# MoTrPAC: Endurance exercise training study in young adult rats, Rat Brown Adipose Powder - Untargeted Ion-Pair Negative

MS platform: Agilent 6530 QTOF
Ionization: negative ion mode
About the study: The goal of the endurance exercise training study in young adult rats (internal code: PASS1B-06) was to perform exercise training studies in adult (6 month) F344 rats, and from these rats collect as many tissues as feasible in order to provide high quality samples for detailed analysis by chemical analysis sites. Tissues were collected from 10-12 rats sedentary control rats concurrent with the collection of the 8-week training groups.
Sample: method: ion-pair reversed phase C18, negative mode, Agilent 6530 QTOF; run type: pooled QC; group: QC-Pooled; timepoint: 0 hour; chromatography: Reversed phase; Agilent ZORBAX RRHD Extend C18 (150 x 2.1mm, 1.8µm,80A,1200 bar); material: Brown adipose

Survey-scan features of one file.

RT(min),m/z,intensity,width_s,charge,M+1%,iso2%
9.31,1120.117,4.4e3,5,1,39,-
9.31,909.082,3.9e3,4,1,23,-
9.31,232.010,2.5e3,12,-,-,-
9.33,1057.194,7.8e3,4,-,-,-
9.33,846.158,7.7e3,4,-,-,-
9.33,635.122,3.4e3,5,-,-,-
9.33,124.984,3.0e3,7,-,-,-
9.33,528.023,2.7e3,6,-,-,-
9.33,761.042,2.4e3,5,-,-,-
9.33,322.045,2.2e3,6,-,-,-
9.34,837.088,6.9e3,4,1,18,-
9.34,698.117,6.6e3,4,1,22,-
9.34,1009.101,5.2e3,5,1,40,-
9.34,987.119,4.4e3,5,1,22,-
9.34,1048.124,4.1e3,4,1,36,-
9.34,1026.143,3.7e3,5,-,-,-
9.34,626.053,2.7e3,6,1,38,-
9.34,1031.084,2.6e3,4,1,32,25
9.34,1198.153,1.7e3,4,-,-,-
9.36,622.069,5.2e3,6,1,22,-
9.36,820.048,4.2e3,5,-,-,-
9.36,643.116,3.6e3,6,-,-,-
9.36,672.007,3.3e3,8,-,-,-
9.36,1179.195,2.2e3,4,-,-,-
9.36,689.048,1.9e3,5,-,-,-
9.38,133.014,5.1e3,7,-,-,-
9.38,1050.129,4.9e3,5,1,39,14
9.38,1028.145,4.4e3,7,1,24,-
9.38,1170.123,3.7e3,5,1,51,-
9.38,1153.084,3.6e3,5,1,45,29
9.38,1072.110,2.5e3,5,-,-,-
9.38,1192.105,1.9e3,4,-,-,-
9.39,817.110,3.6e3,7,1,24,-
9.39,862.078,2.1e3,8,1,32,-
9.39,784.058,1.7e3,3,-,-,-
9.39,650.030,1.7e3,8,-,-,-
9.41,704.041,2.5e3,8,1,36,-
9.43,691.052,7.9e3,8,1,23,-
9.43,707.016,4.8e3,8,1,29,12
9.43,706.000,3.4e3,7,-,-,-
9.43,710.060,3.2e3,7,1,31,-
9.43,953.137,2.8e3,7,1,41,-
9.43,644.029,2.4e3,6,-,-,-
9.43,726.031,2.3e3,7,1,27,-
9.44,861.074,6.5e3,9,-,-,-
9.44,1142.118,4.3e3,4,1,35,-
9.46,798.011,3.9e3,8,1,32,-
9.46,1164.100,2.4e3,4,-,-,-
9.46,882.990,1.9e3,7,-,-,-
9.48,386.033,5.3e3,6,-,-,-
9.48,524.113,3.7e3,6,1,30,-
9.48,803.102,1.8e3,4,-,-,-
9.48,975.119,1.7e3,8,-,-,-
9.49,174.041,6.4e3,5,-,-,-
9.49,782.144,3.7e3,9,1,47,-
9.49,663.085,3.1e3,6,1,36,-
9.51,259.019,3.2e3,6,-,-,-
9.53,698.122,4.8e3,6,1,28,10
9.54,673.052,5.2e3,7,1,29,-
9.54,514.324,3.0e3,6,-,-,-
9.54,695.033,2.8e3,7,-,-,-
9.54,821.091,2.5e3,5,-,-,-
9.54,799.110,2.5e3,4,-,-,-
9.54,610.057,2.0e3,6,-,-,-
9.56,161.914,2.1e3,10,-,-,-
9.58,467.091,5.7e3,6,-,-,-
9.58,326.193,2.0e3,21,-,-,-
9.59,640.068,2.7e3,6,1,27,-
9.59,703.063,2.6e3,6,1,27,-
9.63,749.191,4.1e3,6,1,41,-
9.64,750.001,6.2e3,7,1,18,-
9.64,834.980,3.1e3,7,-,-,-
9.64,905.128,2.2e3,7,1,64,-
9.64,657.991,2.2e3,5,-,-,-
9.64,1177.156,2.0e3,5,1,40,-
9.64,662.051,2.0e3,4,-,-,-
9.64,919.956,1.9e3,7,-,-,-
9.64,576.074,1.7e3,9,-,-,-
9.64,1170.218,1.7e3,5,1,46,-
9.66,682.128,6.7e3,12,1,31,10
9.66,791.082,6.1e3,7,1,25,-
9.66,1183.082,4.8e3,6,1,39,-
9.66,659.008,3.6e3,7,1,34,-
9.66,1177.069,3.0e3,5,1,34,-
9.66,124.984,2.9e3,22,-,-,-
9.66,382.101,2.8e3,6,-,-,-
9.66,813.063,2.5e3,7,1,29,-
9.66,656.033,2.3e3,7,-,-,-
9.68,788.068,5.7e3,5,1,42,17
9.68,810.050,3.3e3,5,1,43,-
9.68,687.050,3.2e3,7,1,24,-
9.68,1155.084,3.0e3,5,1,44,-
9.68,743.985,1.7e3,7,-,-,-
9.69,1023.071,7.0e3,5,1,40,13
9.69,832.035,2.2e3,4,-,-,-
9.71,962.066,4.0e3,5,1,22,-
9.71,463.999,2.3e3,5,-,-,-
9.71,207.015,2.1e3,8,-,-,-
9.71,115.004,2.0e3,5,-,-,-
9.71,245.022,1.8e3,6,-,-,-
9.73,526.995,4.0e3,6,-,-,-
9.73,160.044,3.2e3,5,-,-,-
9.73,678.096,2.5e3,6,-,-,-
9.73,591.094,2.0e3,9,1,48,-
9.74,59.015,4.6e3,8,-,-,-
9.74,487.974,2.8e3,5,-,-,-
9.74,504.077,1.8e3,4,-,-,-
9.76,137.038,2.8e3,4,-,-,-
9.76,184.986,2.6e3,5,-,-,-
9.78,764.052,6.9e3,4,-,-,-
9.78,195.993,3.2e3,4,-,-,-
9.78,849.028,2.9e3,4,-,-,-
9.78,369.276,2.7e3,8,1,34,-
9.78,953.107,2.0e3,4,-,-,-
9.78,457.015,1.9e3,4,-,-,-
9.78,381.987,1.9e3,4,-,-,-
9.78,1185.093,1.9e3,8,-,-,-
9.78,379.071,1.8e3,5,-,-,-
9.79,280.159,2.2e3,12,-,-,-
9.79,539.985,2.0e3,7,-,-,-
9.79,477.039,1.8e3,4,-,-,-
9.79,119.036,1.7e3,7,-,-,-
9.81,1057.953,8.1e3,4,-,-,-
9.81,1177.903,3.2e3,4,-,-,-
9.81,1079.935,2.7e3,4,1,44,-
9.81,1059.955,2.2e3,3,-,-,-
9.81,692.031,2.2e3,5,-,-,-
9.81,575.008,2.1e3,4,-,-,-
9.81,709.114,2.0e3,7,1,39,26
9.81,444.023,2.0e3,8,-,-,-
9.81,456.809,1.7e3,4,-,-,-
9.83,670.049,4.8e3,5,-,-,-
9.83,336.860,2.7e3,4,-,-,-
9.83,216.910,2.2e3,4,-,-,-
9.83,789.998,2.1e3,4,-,-,-
9.84,1001.985,6.3e3,4,1,25,21
9.84,973.120,2.4e3,5,1,38,-
9.84,1121.935,2.1e3,4,-,-,-
9.84,860.054,2.0e3,4,-,-,-
9.84,1099.951,1.9e3,4,-,-,-
9.84,1017.962,1.9e3,5,-,-,-
9.84,898.005,1.8e3,5,-,-,-
9.86,904.018,5.8e3,5,1,35,-
9.86,760.070,3.7e3,4,-,-,-
9.86,800.034,2.0e3,5,-,-,-
9.88,696.144,7.0e3,12,1,30,-
9.88,662.102,5.3e3,6,1,30,-
9.88,806.049,4.7e3,5,-,-,-
9.88,1124.062,3.0e3,4,1,31,-
9.88,540.053,2.6e3,8,-,-,-
9.89,1189.112,7.2e3,4,1,39,-
9.89,545.973,6.0e3,6,-,-,-
9.89,1026.096,5.4e3,4,1,36,-
9.89,1169.096,2.8e3,7,1,47,24
9.89,771.077,2.5e3,5,-,-,-
9.89,725.096,2.1e3,9,-,-,-
9.91,973.000,5.2e3,6,1,35,-
9.91,1135.109,4.8e3,6,1,59,-
9.91,951.017,3.2e3,5,-,-,-
9.91,1129.094,2.9e3,5,1,42,-
9.91,994.984,2.3e3,6,-,-,-
9.93,1193.047,6.7e3,5,1,36,-
9.93,969.097,3.7e3,5,1,38,21
9.93,1089.131,3.1e3,6,1,46,-
9.93,525.947,2.4e3,8,-,-,-
9.93,772.037,2.0e3,5,-,-,-
9.94,788.000,6.6e3,7,1,20,-
9.94,891.003,4.2e3,6,1,25,-
9.94,905.964,3.5e3,6,1,31,-
9.94,594.061,3.4e3,6,-,-,-
9.94,441.041,3.3e3,8,-,-,-
9.94,868.071,2.9e3,5,-,-,-
9.94,526.965,2.5e3,8,-,-,-
9.94,637.057,2.3e3,9,1,25,-
9.94,869.049,2.0e3,7,1,28,-
9.94,908.971,1.8e3,8,-,-,-
9.94,901.816,1.7e3,6,-,-,-
9.94,1038.172,1.7e3,10,-,-,-
9.96,1021.091,6.2e3,7,1,34,11
9.96,530.007,3.8e3,7,-,-,-
9.96,657.057,3.4e3,8,1,28,-
9.96,978.931,2.5e3,5,1,57,-
9.96,912.983,2.1e3,6,1,51,-
9.96,526.969,2.0e3,10,-,-,-
9.96,1043.072,2.0e3,7,1,41,-
9.98,780.035,4.6e3,5,1,29,11
9.98,918.998,4.3e3,6,1,26,-
9.98,980.932,3.3e3,6,1,41,-
9.98,773.086,2.6e3,7,-,-,-
9.99,553.902,2.4e3,7,-,-,-
9.99,673.969,2.3e3,8,-,-,-
9.99,551.904,2.0e3,6,-,-,-
9.99,802.018,1.9e3,5,-,-,-
9.99,376.118,1.9e3,6,-,-,-
9.99,670.961,1.8e3,6,-,-,-
10.01,640.031,5.7e3,6,1,24,-
10.01,662.014,3.0e3,5,-,-,-
10.01,353.005,2.0e3,7,-,-,-
10.03,405.028,2.4e3,4,-,-,-
10.04,805.145,5.2e3,6,1,45,21
10.04,405.071,1.8e3,6,-,-,-
10.06,1089.185,8.3e3,7,1,45,23
10.08,1111.166,5.5e3,6,1,46,-
10.08,706.121,4.5e3,7,1,22,13
10.08,1133.149,2.4e3,6,1,36,30
10.08,389.078,2.3e3,6,-,-,-
10.08,910.100,1.7e3,4,-,-,-
10.09,791.098,2.1e3,5,1,40,-
10.09,803.839,2.0e3,17,-,-,-
10.11,493.107,6.4e3,7,1,30,-
10.11,916.211,3.5e3,5,1,37,33
10.13,720.143,1.9e3,8,-,-,-
10.14,443.124,2.0e3,6,-,-,-
10.16,612.147,2.0e3,29,-,-,-
10.19,455.097,6.6e3,7,1,34,9
10.19,644.148,2.1e3,5,-,-,-
10.21,399.099,4.7e3,6,-,-,-
10.21,964.231,2.5e3,6,1,44,-
10.21,540.073,1.8e3,5,-,-,-
10.24,467.182,2.1e3,6,-,-,-
10.26,124.984,3.2e3,23,-,-,-
10.28,326.193,2.1e3,32,-,-,-
10.29,422.087,2.7e3,5,-,-,-
10.31,617.958,2.1e3,28,-,-,-
10.34,443.250,1.8e3,7,-,-,-
10.39,345.134,5.0e3,5,1,27,-
10.41,289.068,2.1e3,5,-,-,-
10.42,388.062,5.8e3,4,-,-,-
10.42,410.043,3.8e3,6,-,-,-
10.42,403.008,3.6e3,5,-,-,-
10.42,832.059,2.7e3,7,1,36,-
10.42,629.155,2.3e3,5,1,24,-
10.42,495.020,1.7e3,6,-,-,-
10.44,854.044,1.8e3,6,-,-,-
10.44,653.156,1.8e3,5,-,-,-
10.46,481.977,2.0e3,24,-,-,-
10.49,161.913,1.9e3,25,-,-,-
10.51,225.926,2.4e3,10,-,-,-
10.51,493.106,2.1e3,5,-,-,-
10.51,231.943,1.8e3,11,-,-,-
10.52,571.854,2.7e3,8,-,-,-
10.52,486.876,2.4e3,9,-,-,-
10.54,462.067,4.2e3,5,1,24,-
10.54,172.991,2.4e3,3,-,-,-
10.54,484.048,2.0e3,6,-,-,-
10.56,515.089,8.5e3,6,1,24,-
10.56,600.066,4.9e3,6,-,-,-
10.56,798.234,4.6e3,4,1,49,-
10.56,874.110,3.5e3,6,1,46,22
10.56,685.043,2.7e3,5,1,38,-
10.56,509.139,2.7e3,7,-,-,-
10.56,883.211,2.5e3,5,1,58,-
10.56,401.898,2.5e3,9,-,-,-
10.56,795.260,2.4e3,5,-,-,-
10.56,130.944,1.8e3,9,-,-,-
10.56,1081.380,1.7e3,4,-,-,-
10.57,316.921,3.7e3,8,-,-,-
10.57,896.092,3.2e3,7,1,38,28
10.57,594.050,3.1e3,5,-,-,-
10.57,512.114,2.9e3,6,1,29,-
10.57,1003.054,2.2e3,5,-,-,-
10.57,628.933,2.0e3,13,-,-,-
10.57,506.093,1.7e3,5,-,-,-
10.59,719.907,5.5e3,8,1,15,-
10.59,634.929,5.1e3,10,1,22,-
10.59,804.884,3.3e3,10,1,20,-
10.59,543.964,2.7e3,28,-,-,-
10.59,1078.930,2.3e3,11,-,-,-
10.59,981.060,2.3e3,5,-,-,-
10.59,1056.948,2.0e3,12,1,42,-
10.59,697.923,2.0e3,11,-,-,-
10.59,549.950,1.9e3,15,-,-,-
10.61,465.106,2.1e3,4,-,-,-
10.62,347.149,4.3e3,5,1,28,-
10.62,1195.931,2.3e3,5,1,36,-
10.62,962.899,1.8e3,4,-,-,-
10.62,411.149,1.8e3,5,-,-,-
10.64,792.945,6.5e3,6,1,24,-
10.64,1151.966,5.5e3,6,1,34,13
10.64,877.921,3.6e3,5,-,-,-
10.64,701.949,3.1e3,5,-,-,-
10.64,679.968,3.1e3,5,-,-,-
10.64,1173.947,3.0e3,7,1,37,-
10.64,786.928,2.4e3,4,-,-,-
10.64,720.962,1.9e3,5,-,-,-
10.64,1102.016,1.9e3,5,1,37,-
10.64,919.199,1.7e3,6,-,-,-
10.66,1086.020,8.5e3,6,1,34,16
10.66,1123.992,2.7e3,6,1,38,-
10.66,1106.958,2.6e3,4,-,-,-
10.66,1145.973,2.6e3,5,-,-,-
10.66,1084.977,2.2e3,5,-,-,-
10.67,708.122,7.4e3,6,1,30,-
10.67,771.116,6.0e3,6,1,32,-
10.67,793.098,4.5e3,5,1,31,-
10.67,878.076,2.2e3,5,-,-,-
10.69,832.099,3.3e3,9,1,38,-
10.71,828.112,2.5e3,8,1,45,-
10.72,593.019,2.9e3,6,-,-,-
10.74,885.092,2.6e3,7,1,48,-
10.74,882.116,1.9e3,6,1,48,-
10.76,1035.173,6.6e3,7,1,36,23
10.76,976.086,5.2e3,8,1,32,10
10.76,1057.155,1.8e3,8,1,50,-
10.77,1061.063,2.4e3,8,1,46,-
10.79,621.037,5.7e3,4,-,-,-
10.91,549.952,3.6e3,15,-,-,-
10.91,624.905,3.0e3,14,-,-,-
10.91,1094.896,2.3e3,13,1,38,-
10.92,1072.913,7.7e3,10,1,35,15
10.96,1068.904,8.2e3,9,1,33,44
10.96,521.007,4.4e3,8,-,-,-
10.96,1042.949,3.0e3,7,2,69,-
10.96,1028.003,3.0e3,8,-,-,-
10.96,989.958,2.5e3,9,-,-,-
10.96,1028.984,2.2e3,11,1,41,-
10.97,528.973,6.9e3,13,1,41,-
10.97,561.908,4.3e3,11,1,29,48
10.97,771.946,3.5e3,6,1,18,-
10.97,625.938,2.5e3,10,-,-,-
10.97,789.453,2.1e3,5,2,52,-
10.97,587.978,1.9e3,8,1,26,-
10.99,1159.038,2.8e3,6,1,43,-
10.99,559.904,2.6e3,10,1,23,-
10.99,1035.469,1.8e3,8,-,-,-
11.01,835.040,4.1e3,7,-,-,-
11.01,618.923,2.2e3,9,1,46,-
11.01,1090.885,2.1e3,14,-,-,-
11.01,1045.958,2.1e3,10,-,-,-
11.01,1063.902,1.8e3,9,-,-,-
11.02,590.927,5.3e3,9,1,19,-
11.02,739.202,4.0e3,14,1,35,-
11.04,1087.877,5.4e3,9,1,39,19
11.04,748.116,4.1e3,6,1,38,-
11.04,697.156,1.9e3,12,-,-,-
11.06,1078.929,6.7e3,10,1,31,-
11.06,1100.911,3.6e3,9,1,31,-
11.07,643.879,3.0e3,13,-,-,-
11.07,1122.895,2.8e3,8,1,27,-
11.07,824.180,2.0e3,12,1,39,-
11.09,1109.860,2.1e3,9,1,42,-
11.11,634.930,5.4e3,13,1,18,-
11.11,719.908,4.8e3,12,1,17,-
11.11,804.886,3.2e3,10,1,22,-
11.11,697.925,2.5e3,11,-,-,-
11.12,772.180,2.1e3,5,-,-,-
11.14,462.191,4.4e3,12,1,26,-
11.14,889.863,2.7e3,11,1,21,-
11.14,611.144,1.8e3,31,-,-,-
11.16,974.841,1.9e3,11,1,28,-
11.17,749.925,5.1e3,11,1,38,18
11.17,749.248,1.7e3,6,-,-,-
11.19,395.149,3.7e3,13,-,-,-
11.19,187.007,3.7e3,5,-,-,-
11.19,571.854,1.8e3,10,-,-,-
11.21,194.988,4.8e3,7,-,-,-
11.21,379.296,2.1e3,5,-,-,-
11.21,178.976,1.8e3,6,-,-,-
11.22,800.145,6.9e3,6,1,37,15
11.22,100.934,5.3e3,11,-,-,-
11.22,161.913,4.0e3,11,-,-,-
11.22,241.011,2.7e3,7,-,-,-
11.22,116.928,2.2e3,19,-,-,-
11.22,62.988,2.2e3,13,-,-,-
11.22,128.950,2.0e3,6,-,-,-
11.22,459.194,1.9e3,8,-,-,-
11.22,822.125,1.9e3,6,-,-,-
11.24,115.921,5.4e3,11,-,-,-
11.24,823.120,3.0e3,5,-,-,-
11.24,792.174,2.4e3,8,-,-,-
11.24,401.899,1.8e3,10,-,-,-
11.24,112.986,1.7e3,8,-,-,-
11.24,486.878,1.7e3,13,-,-,-
11.26,1146.070,6.1e3,9,1,35,17
11.26,951.135,4.3e3,7,1,53,28
11.26,1042.222,3.4e3,7,1,51,23
11.26,126.988,2.2e3,10,-,-,-
11.26,945.133,2.1e3,6,1,34,-
11.27,63.993,4.1e3,10,-,-,-
11.27,1122.094,1.8e3,9,1,40,-
11.29,1159.102,5.6e3,7,1,44,25
11.29,226.995,4.1e3,8,-,-,-
11.29,1108.624,2.3e3,6,2,184,-
11.31,1097.631,5.9e3,5,2,90,-
11.31,561.540,3.0e3,8,2,45,-
11.31,1129.092,2.9e3,7,1,46,79
11.31,207.011,2.6e3,5,-,-,-
11.32,1072.678,8.4e3,7,-,-,-
11.32,1104.147,4.9e3,6,1,69,-
11.32,546.075,4.7e3,7,2,39,-
11.32,1126.092,4.7e3,11,1,106,42
11.34,1104.650,3.0e3,7,2,114,-
11.36,1014.151,5.4e3,6,1,38,16
11.37,940.622,5.7e3,6,2,65,-
11.37,951.612,3.2e3,5,2,67,-
11.39,852.140,6.3e3,6,1,37,16
11.39,999.318,3.8e3,8,1,49,15
11.39,1171.643,3.0e3,5,2,87,-
11.39,867.044,2.6e3,6,1,32,-
11.39,886.061,1.9e3,7,1,27,-
